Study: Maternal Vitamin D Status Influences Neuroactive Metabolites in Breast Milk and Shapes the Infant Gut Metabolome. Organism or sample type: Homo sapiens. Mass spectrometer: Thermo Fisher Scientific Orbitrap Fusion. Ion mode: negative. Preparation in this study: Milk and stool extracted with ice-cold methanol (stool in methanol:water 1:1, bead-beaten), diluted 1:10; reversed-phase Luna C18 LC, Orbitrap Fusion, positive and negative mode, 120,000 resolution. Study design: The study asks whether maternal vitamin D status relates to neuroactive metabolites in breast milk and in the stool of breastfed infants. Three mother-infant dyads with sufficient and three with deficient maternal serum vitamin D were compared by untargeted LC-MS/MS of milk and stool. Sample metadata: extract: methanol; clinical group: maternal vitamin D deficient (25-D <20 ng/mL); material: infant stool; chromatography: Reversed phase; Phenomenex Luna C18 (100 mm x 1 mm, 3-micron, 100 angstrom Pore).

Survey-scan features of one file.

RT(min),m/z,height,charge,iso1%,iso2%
0.05,144.9433,4.3e4,-,-,-
0.05,262.8584,2.5e4,-,-,-
0.05,480.7938,9.4e4,1,49,-
0.05,123.9464,9.1e4,-,-,-
0.05,408.7884,9.0e4,1,7,-
0.05,628.7191,7.9e4,1,19,-
0.05,552.7239,4.6e4,1,39,-
0.05,486.7851,2.8e4,1,16,-
0.05,292.8689,2.1e4,-,-,-
0.09,145.0506,3.7e4,1,7,-
0.09,121.0294,3.6e4,-,-,-
0.12,131.0713,9.3e4,-,-,-
0.14,146.9234,2.3e4,-,-,-
0.16,202.0715,2.6e4,-,-,-
0.17,123.9464,6.6e4,-,-,-
0.17,144.0666,6.4e4,-,-,-
0.17,144.9433,3.6e4,-,-,-
0.20,116.9284,4.2e4,-,-,-
0.20,123.9464,6.6e4,-,-,-
0.22,117.0192,5.8e4,-,-,-
0.25,337.8617,4.6e4,-,-,-
0.26,189.9316,4.3e4,1,13,-
0.28,116.9284,1.2e5,-,-,-
0.28,145.9308,7.4e4,1,5,-
0.30,112.9855,4.2e4,-,-,-
0.30,145.0506,3.3e4,-,-,-
0.31,123.9464,6.0e4,-,-,-
0.31,337.8614,3.6e4,-,-,-
0.34,117.0192,6.5e4,-,-,-
0.34,144.0666,6.2e4,-,-,-
0.34,145.0506,3.3e4,-,-,-
0.35,123.9464,5.9e4,-,-,-
0.37,189.9316,4.1e4,-,-,-
0.37,146.9234,3.9e4,-,-,-
0.37,337.8616,3.3e4,-,-,-
0.39,144.0666,6.0e4,-,-,-
0.39,123.9464,5.7e4,-,-,-
0.40,129.0557,9.7e4,-,-,-
0.40,192.9288,4.6e4,-,-,-
0.40,112.9855,4.2e4,-,-,-
0.40,121.0294,3.0e4,-,-,-
0.41,202.0715,3.5e4,-,-,-
0.43,146.9234,3.8e4,-,-,-
0.43,337.8615,2.8e4,-,-,-
0.45,117.0192,6.2e4,-,-,-
0.45,123.9464,6.0e4,-,-,-
0.46,117.9286,3.3e4,-,-,-
0.48,145.0506,3.7e4,-,-,-
0.50,337.8615,2.8e4,-,-,-
0.50,144.9433,2.7e4,-,-,-
0.50,202.0843,2.2e4,-,-,-
0.50,117.0192,5.8e4,-,-,-
0.51,158.0824,1.3e5,-,-,-
0.52,202.0704,2.2e4,-,-,-
0.53,144.0666,5.8e4,-,-,-
0.55,121.0294,3.4e4,-,-,-
0.55,123.9464,5.4e4,-,-,-
0.59,117.0192,6.1e4,-,-,-
0.60,337.8616,2.7e4,-,-,-
0.60,466.7944,2.2e4,-,-,-
0.60,123.9464,5.3e4,-,-,-
0.61,158.0823,1.4e5,-,-,-
0.61,121.0294,3.6e4,-,-,-
0.64,144.0666,6.3e4,-,-,-
0.64,117.0192,5.4e4,-,-,-
0.64,123.9464,5.1e4,-,-,-
0.64,337.8617,2.2e4,-,-,-
0.65,192.9288,4.4e4,-,-,-
0.67,117.9286,4.6e4,-,-,-
0.69,290.8537,3.8e4,-,-,-
0.70,129.0557,9.7e4,-,-,-
0.70,123.9464,4.7e4,-,-,-
0.70,202.0714,2.6e4,-,-,-
0.70,102.9487,5.8e4,-,-,-
0.70,455.7866,3.2e4,1,14,-
0.71,117.9286,5.6e4,-,-,-
0.71,192.9288,3.7e4,-,-,-
0.71,146.9234,3.1e4,-,-,-
0.76,121.0294,3.6e4,-,-,-
0.77,129.0557,9.7e4,-,-,-
0.77,123.9464,4.4e4,-,-,-
0.78,112.9855,4.0e4,-,-,-
0.78,145.0506,3.4e4,-,-,-
0.79,189.9315,2.7e4,-,-,-
0.80,117.9286,6.2e4,-,-,-
0.81,102.9487,4.9e4,-,-,-
0.82,121.0294,3.4e4,-,-,-
0.84,123.9464,4.2e4,-,-,-
0.84,192.9288,3.9e4,-,-,-
0.85,102.9487,4.9e4,-,-,-
0.88,496.7887,2.3e4,-,-,-
0.89,189.9316,2.8e4,-,-,-
0.90,121.0294,3.3e4,-,-,-
0.91,158.0823,1.4e5,-,-,-
0.93,123.9464,4.2e4,-,-,-
0.94,102.9487,4.5e4,-,-,-
0.94,112.9855,4.1e4,-,-,-
0.97,144.0666,6.3e4,-,-,-
0.97,306.8590,2.6e4,-,-,-
0.98,192.9288,4.0e4,-,-,-
0.98,407.7810,2.6e4,-,-,-
0.99,121.0294,3.1e4,-,-,-
1.00,123.9464,4.1e4,-,-,-
1.00,145.0506,3.6e4,1,10,-
1.01,202.0716,2.1e4,-,-,-
1.02,145.0506,3.4e4,-,-,-
1.03,121.0294,3.6e4,-,-,-
1.03,192.9288,3.6e4,-,-,-
1.06,121.0294,3.3e4,1,12,-
1.07,192.9288,3.2e4,-,-,-
1.10,498.7840,1.1e5,-,-,-
1.10,123.9464,4.5e4,-,-,-
1.11,322.8976,4.1e4,-,-,-
1.12,158.0823,1.3e5,-,-,-
1.13,121.0294,3.4e4,-,-,-
1.15,112.9855,4.2e4,-,-,-
1.15,202.0844,2.3e4,-,-,-
1.15,121.0294,3.6e4,-,-,-
1.15,146.9233,2.8e4,-,-,-
1.18,101.9409,2.6e4,-,-,-
1.18,236.9295,6.8e4,-,-,-
1.18,145.0506,3.0e4,-,-,-
1.19,158.0823,1.2e5,-,-,-
1.21,192.9288,3.8e4,-,-,-
1.21,129.0557,1.0e5,-,-,-
1.21,112.9855,3.8e4,-,-,-
1.22,158.0823,1.4e5,-,-,-
1.23,117.0192,5.6e4,1,7,-
1.25,145.0506,3.4e4,-,-,-
1.29,114.9340,3.4e4,-,-,-
1.29,146.9233,2.7e4,-,-,-
1.30,117.0192,6.0e4,-,-,-
1.30,145.0506,3.6e4,-,-,-
1.30,189.9316,2.4e4,-,-,-
1.31,144.0666,6.2e4,-,-,-
1.31,187.0976,3.8e4,-,-,-
1.31,172.0979,2.1e4,-,-,-
1.32,202.0711,2.1e4,-,-,-
1.32,117.0192,5.8e4,-,-,-
1.33,615.7111,2.6e4,-,-,-
1.34,237.9303,2.8e4,-,-,-
1.35,145.0506,3.5e4,-,-,-
1.36,121.0294,3.8e4,1,11,-
1.36,162.8935,2.5e4,-,-,-
1.37,225.8973,3.8e4,-,-,-
1.37,309.8562,7.3e4,1,6,-
1.37,469.7811,7.0e4,-,-,-
1.37,500.7845,4.6e4,-,-,-
1.38,118.9268,2.2e4,-,-,-
1.39,378.7781,3.5e4,-,-,-
1.39,239.9030,2.5e4,-,-,-
1.40,146.9233,2.7e4,-,-,-
1.41,311.8517,3.3e4,-,-,-
1.42,146.9386,1.3e5,-,-,-
1.42,145.0506,3.5e4,-,-,-
1.44,233.9308,9.9e4,-,-,-
1.45,261.8510,1.2e5,-,-,-
1.45,121.0294,3.6e4,-,-,-
1.45,114.9340,3.6e4,-,-,-
1.45,146.9233,2.9e4,-,-,-
1.46,192.9288,3.7e4,-,-,-
1.46,145.0506,3.4e4,-,-,-
1.47,353.8561,2.1e4,-,-,-
1.49,202.0714,2.4e4,-,-,-
1.50,121.0294,3.3e4,-,-,-
1.50,515.7867,2.1e4,-,-,-
1.50,350.8579,5.0e4,-,-,-
1.51,117.0192,5.7e4,-,-,-
1.52,158.0823,1.3e5,-,-,-
1.52,144.0666,5.7e4,-,-,-
1.54,192.9288,3.3e4,-,-,-
1.55,121.0294,3.6e4,1,8,-
1.56,145.0506,3.3e4,1,9,-
1.57,117.9286,8.3e4,-,-,-
1.60,131.0713,7.7e4,-,-,-
1.60,160.9761,5.8e4,-,-,-
1.60,144.0666,5.9e4,-,-,-
1.61,466.8340,6.0e4,1,21,16
1.61,421.8362,2.6e4,1,19,55
1.63,162.9824,2.3e4,-,-,-
1.64,156.9629,5.8e4,-,-,-
1.64,320.8861,4.9e4,-,-,-
1.64,418.8886,3.1e4,-,-,-
1.66,129.0557,7.8e4,-,-,-
1.66,146.9611,7.2e4,-,-,-
1.66,277.9036,3.9e4,-,-,-
1.66,276.9067,3.8e4,1,21,-
1.66,434.8666,3.1e4,1,23,39
1.66,145.0506,3.1e4,-,-,-
1.66,321.9113,2.5e4,1,17,-
1.66,290.9480,1.2e5,1,9,15
1.66,389.8862,1.1e5,1,27,29
1.66,365.8836,9.6e4,1,10,-
1.66,230.9089,8.1e4,1,22,16
1.66,405.8637,5.6e4,1,18,-
1.66,349.9061,3.2e4,1,18,-
1.67,479.8644,2.2e4,1,22,-
1.69,503.8669,4.2e4,1,48,41
1.69,344.8888,2.8e4,1,38,-
1.70,246.8865,3.8e4,-,-,-
